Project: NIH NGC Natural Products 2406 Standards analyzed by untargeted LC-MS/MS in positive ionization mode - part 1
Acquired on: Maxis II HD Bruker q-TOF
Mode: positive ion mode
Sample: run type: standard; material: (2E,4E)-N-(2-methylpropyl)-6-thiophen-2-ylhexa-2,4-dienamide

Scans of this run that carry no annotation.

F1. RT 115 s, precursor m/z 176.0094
mz,intensity
76.9970,9
86.0018,32
86.9889,9
87.9923,10
95.0081,100
96.0006,9
97.0019,4
104.0134,33
106.9971,6
116.0061,45
125.0111,8
126.0085,5
137.0007,4
146.0081,8

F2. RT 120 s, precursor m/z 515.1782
mz,intensity
119.0726,20
135.0679,12
150.0527,11
240.0990,15
252.0994,14
254.1170,9
269.1264,60
270.1147,19
279.1092,13
298.1093,7
309.1204,6
311.1368,36
315.1302,24
325.1170,13
337.1162,10
355.1294,9
357.1422,16
365.1116,8
382.1363,13
383.1220,99
384.1242,16
385.1395,8
393.1090,7
410.1337,6
411.1193,15
428.1431,100
429.1485,14
438.1696,8
441.1720,6
442.1592,10
452.1420,9
470.1538,32
473.1639,11
487.1830,14
497.1677,10
515.1733,20

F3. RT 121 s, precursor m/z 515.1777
mz,intensity
119.0695,11
134.0566,7
135.0663,15
146.0624,7
159.0664,6
240.1009,16
252.1003,14
254.1152,11
269.1246,44
270.1127,14
279.1139,11
280.0895,6
281.1290,10
282.1151,8
309.1183,10
311.1367,23
312.1319,6
315.1313,14
337.1136,12
353.1222,7
355.1324,17
357.1438,34
382.1337,8
383.1220,100
384.1251,12
385.1443,9
395.1326,6
396.1362,6
400.1467,5
406.1357,9
411.1107,16
428.1404,76
429.1438,11
470.1601,18
497.1665,8
515.1760,18

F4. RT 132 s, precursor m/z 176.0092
mz,intensity
76.9986,5
86.0035,18
86.9917,13
95.0087,100
96.0004,11
104.0145,61
116.0064,36
125.0116,25
146.0064,10

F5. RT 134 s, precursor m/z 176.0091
mz,intensity
76.9983,11
86.0025,53
86.9913,11
95.0089,100
95.9973,17
97.0061,7
98.9830,6
103.9910,9
104.0136,85
106.9979,6
108.9933,7
116.0033,34
116.1009,7
116.9948,4
117.9953,5
125.0091,15
126.0080,4
146.0070,18
156.9549,5

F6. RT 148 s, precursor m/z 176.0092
mz,intensity
76.9971,5
77.9837,6
79.0207,5
86.0034,32
86.9929,13
87.9924,5
93.0591,7
94.9605,6
95.0090,100
95.9964,18
96.9950,4
97.9999,6
104.0143,82
106.9987,6
116.0076,35
116.9969,4
118.0001,4
118.9463,4
119.9199,6
125.0088,20
136.9101,7
138.0901,4
146.0064,5

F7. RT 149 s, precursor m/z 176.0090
mz,intensity
76.9982,7
86.0021,18
86.9915,14
95.0088,100
95.9989,5
104.0146,43
116.0054,22
125.0107,11

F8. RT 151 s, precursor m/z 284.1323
mz,intensity
85.0000,4
97.0100,100
98.0115,17
99.0254,9
123.0279,8
125.0026,9
137.0425,6
141.1208,5
147.0242,5
147.0473,4
165.0378,12
193.0239,12
266.1202,16
284.1288,7

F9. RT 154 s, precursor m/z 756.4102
mz,intensity
147.0425,6
229.0907,6
278.1056,14
296.1155,73
297.1116,7
301.0601,6
314.1260,49
315.1332,14
432.1129,5
517.2623,100
518.2618,54
580.1042,4

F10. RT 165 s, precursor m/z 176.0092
mz,intensity
77.0007,7
77.9873,6
86.0026,29
86.9905,8
87.9980,4
92.9851,4
95.0094,100
96.0057,8
104.0147,49
105.0179,6
110.9410,5
114.0184,5
116.0052,34
116.9999,8
120.9621,4
125.0173,7
146.0065,10

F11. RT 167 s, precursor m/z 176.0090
mz,intensity
76.9979,15
86.0025,7
86.9922,15
94.9622,4
95.0087,100
96.0038,8
104.0154,37
107.0010,14
116.0056,29
125.0095,25
146.0062,10

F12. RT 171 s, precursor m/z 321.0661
mz,intensity
79.0499,5
84.9596,7
89.0230,8
89.0387,23
102.9694,9
115.0552,6
117.0340,21
134.0325,7
135.0435,9
145.0291,29
149.0629,20
162.0331,8
177.0541,100
178.0578,5
208.0074,5
217.0435,5
217.9915,12
231.0265,6
234.0181,5
235.0289,6
235.9955,19
243.0547,11
243.7905,5
249.0424,30
249.8162,6
252.0538,29
253.0355,7
253.9812,6
254.0074,25
255.0114,11
261.0584,10
267.0546,58
268.0576,14
269.0323,6
285.0668,17
309.0431,13

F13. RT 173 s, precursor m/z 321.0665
mz,intensity
70.9813,16
89.0390,19
96.0818,8
102.9704,15
105.0231,12
107.0398,8
117.0336,59
129.0482,8
134.0387,11
138.9908,8
145.0287,81
149.0589,23
177.0545,93
193.0172,9
199.0027,8
211.0205,16
213.0252,7
217.9800,15
219.0012,9
221.0191,12
222.0582,8
226.0094,11
231.0379,16
235.9961,36
237.0137,10
243.0523,12
243.2373,8
249.0426,17
250.0392,14
252.0475,12
254.0099,36
255.0202,19
256.0255,14
267.0514,100
282.0573,15
285.0580,14

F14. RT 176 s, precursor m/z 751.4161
mz,intensity
86.0961,11
135.0427,52
136.0471,4
358.2012,100
359.2051,19

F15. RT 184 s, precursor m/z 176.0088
mz,intensity
86.0022,23
86.9923,9
95.0083,100
95.9979,5
104.0140,54
116.0050,12
125.0076,9
146.0050,6

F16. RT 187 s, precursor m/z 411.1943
mz,intensity
97.0108,100
111.0253,10
142.0706,5
145.0328,6
148.0288,4
149.0482,8
156.1026,8
175.0219,8
249.1140,7
266.1138,12
267.1143,5
411.1964,11

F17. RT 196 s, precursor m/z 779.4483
mz,intensity
86.0963,9
135.0437,28
358.2017,100
359.2046,17

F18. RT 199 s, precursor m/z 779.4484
mz,intensity
86.0979,15
135.0433,40
358.2021,100
359.2032,18

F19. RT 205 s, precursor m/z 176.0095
mz,intensity
76.9985,8
86.0039,23
95.0091,100
104.0136,16
116.0061,4
125.0092,7
146.0058,5

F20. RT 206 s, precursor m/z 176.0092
mz,intensity
76.9967,7
78.0001,4
85.9990,24
86.9931,15
95.0092,100
96.0003,15
104.0139,68
105.0086,8
116.0058,26
125.0079,14
146.0080,5

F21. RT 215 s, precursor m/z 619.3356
mz,intensity
262.1404,81
263.1472,7
380.1826,69
381.1864,16
619.3361,100

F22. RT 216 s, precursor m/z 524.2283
mz,intensity
86.0956,12
135.0438,65
136.0471,8
149.0236,30
358.2006,100
359.2040,17

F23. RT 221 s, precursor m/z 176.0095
mz,intensity
76.9989,7
86.0018,17
86.9924,9
95.0086,100
95.9997,26
104.0132,30
116.0044,6
146.0072,10
156.9875,4

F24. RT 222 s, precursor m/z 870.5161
mz,intensity
243.0638,4
409.2373,100
410.2417,24
427.2488,10

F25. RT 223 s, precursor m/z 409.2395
mz,intensity
84.0449,1
94.0754,1
95.0788,1
123.0446,6
137.0575,1
137.0942,1
163.0732,4
185.0549,2
185.0957,1
215.0739,1
227.0684,3
229.0453,3
241.0478,2
242.0567,28
243.0639,14
255.0666,9
256.0715,4
257.0859,2
267.0933,1
298.1072,1
367.2029,2
373.2162,1
405.7490,2
409.2374,100

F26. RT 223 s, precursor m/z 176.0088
mz,intensity
78.0671,7
79.9573,8
81.0172,7
85.9986,17
88.0015,10
95.0097,100
95.9999,10
102.9511,6
104.0135,39
116.0037,33
116.9992,8
125.0091,4
146.0114,5

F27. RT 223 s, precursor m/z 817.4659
mz,intensity
243.0651,9
409.2365,100
410.2426,26
421.2416,7
817.4669,16

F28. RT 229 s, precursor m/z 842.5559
mz,intensity
123.0436,70
124.0485,8
149.0592,6
413.2690,100
414.2726,31

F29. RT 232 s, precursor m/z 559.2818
mz,intensity
112.0750,7
124.0364,5
135.0435,15
161.0615,7
166.0862,19
167.0827,8
178.1214,16
180.1037,5
192.1019,12
195.0465,5
195.0826,14
199.0763,13
201.0532,14
223.0726,7
225.0540,13
225.0931,16
239.1723,7
251.0775,12
253.0474,4
255.0605,8
256.0729,5
298.1433,5
305.0791,6
310.1435,8
324.1597,21
325.1652,9
336.1562,7
345.1122,10
347.1136,5
373.1060,15
401.1000,19
446.1934,11
474.1914,100
475.1905,16
486.1897,59
487.1948,13

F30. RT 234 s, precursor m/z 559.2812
mz,intensity
112.0754,27
135.0470,35
152.1055,19
164.1080,29
166.0865,43
167.0856,15
168.1062,9
180.1017,16
192.1023,38
193.0616,11
199.0733,14
201.0530,35
221.0621,9
225.0514,41
225.0928,22
239.1734,10
251.0636,13
255.0642,16
275.0672,9
286.1472,16
298.1338,18
305.0786,9
310.1467,11
324.1566,26
331.0907,17
345.1099,22
355.0944,12
373.1005,23
401.0960,29
446.1973,27
458.1903,12
474.1891,93
475.1949,35
486.1920,100
487.1888,16
559.2780,22

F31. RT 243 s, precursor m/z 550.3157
mz,intensity
91.0540,7
105.0699,22
107.0483,6
121.0990,6
123.0410,4
131.0488,9
131.0824,5
135.0427,93
136.0460,9
137.0581,4
145.0641,5
161.0582,8
227.1045,4
281.1530,9
309.1466,5
327.1571,28
345.1686,6
400.2477,100
401.2508,15

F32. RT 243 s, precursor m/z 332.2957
mz,intensity
95.0862,21
125.0800,5
126.0908,9
159.1160,7
254.0965,7
332.2955,100

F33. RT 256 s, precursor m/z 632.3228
mz,intensity
86.0946,14
133.0622,8
135.0438,65
151.0750,5
161.0588,4
173.0584,4
227.1070,5
358.1993,100
359.2068,10
614.3040,4

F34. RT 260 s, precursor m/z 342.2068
mz,intensity
86.0991,23
96.0547,10
96.0824,13
98.0971,25
103.0552,27
105.0422,13
117.0735,12
131.0488,17
135.0428,100
136.0494,12
138.0902,18
149.0597,18
153.0721,15
153.9928,11
159.0484,30
159.0750,12
161.0606,6
166.1552,9
171.1128,15
187.0760,10
199.0745,12
199.1147,24
220.1731,8
229.1199,35
326.3145,8
337.1289,11
339.2426,5

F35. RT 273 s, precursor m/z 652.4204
mz,intensity
84.0784,6
86.0961,20
135.0430,48
136.0467,7
358.1991,100
359.2021,28
634.4122,9

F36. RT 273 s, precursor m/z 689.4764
mz,intensity
93.0702,8
95.0839,6
107.0856,16
109.1018,9
119.0835,6
123.0434,27
135.1161,19
137.0631,31
149.0603,34
151.0856,7
160.0939,6
161.0553,10
163.0742,100
164.0769,7
175.0817,9
177.0925,13
189.0912,6
192.1115,7
203.9389,7
231.1478,7
277.2165,66
287.1679,6
359.2754,8
363.0464,6
413.2692,32
423.2525,21
425.2679,27
451.2907,7
453.2975,12
465.2991,10
491.3288,7
493.3396,29
494.3340,22
567.3777,13
568.3638,7
671.4610,9

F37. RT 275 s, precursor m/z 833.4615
mz,intensity
109.1011,4
123.0427,4
133.0632,4
137.0599,6
149.0598,5
163.0742,7
173.0587,5
175.0757,8
229.0511,4
243.0666,4
245.0485,4
255.0713,5
259.0596,6
335.0873,4
353.0720,4
365.0649,5
367.0926,4
377.2141,4
423.2202,5
433.2008,7
434.2154,4
441.1016,4
650.2830,5
677.3188,5
759.4683,5
787.4493,10
788.4664,10
796.4272,8
797.4388,10
805.4715,9
806.4604,4
814.4379,12
815.4524,63
816.4504,34
817.4503,7
833.4648,100

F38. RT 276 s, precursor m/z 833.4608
mz,intensity
95.0850,9
123.0452,13
137.0591,5
147.0446,6
149.0602,8
163.0772,12
175.0396,8
175.0748,4
215.0723,6
245.0453,5
257.0834,5
259.0691,4
311.1114,4
325.2209,4
361.0787,5
379.2115,5
393.2260,5
397.1198,5
405.2030,5
423.2129,5
423.2488,5
436.2496,4
619.2740,5
671.3785,7
768.4394,5
786.4260,5
787.4616,16
788.4684,6
796.4291,8
797.4423,15
814.4236,15
815.3286,5
815.4498,35
816.4520,20
817.4731,7
833.4620,100

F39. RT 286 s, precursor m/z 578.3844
mz,intensity
86.0951,11
105.0702,5
135.0424,48
136.0462,7
147.1157,7
149.0613,5
273.1096,7
358.1996,100
359.2068,22

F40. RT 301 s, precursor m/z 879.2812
mz,intensity
116.0521,16
172.1147,46
286.0347,5
471.1045,100
472.1053,19
473.1028,28
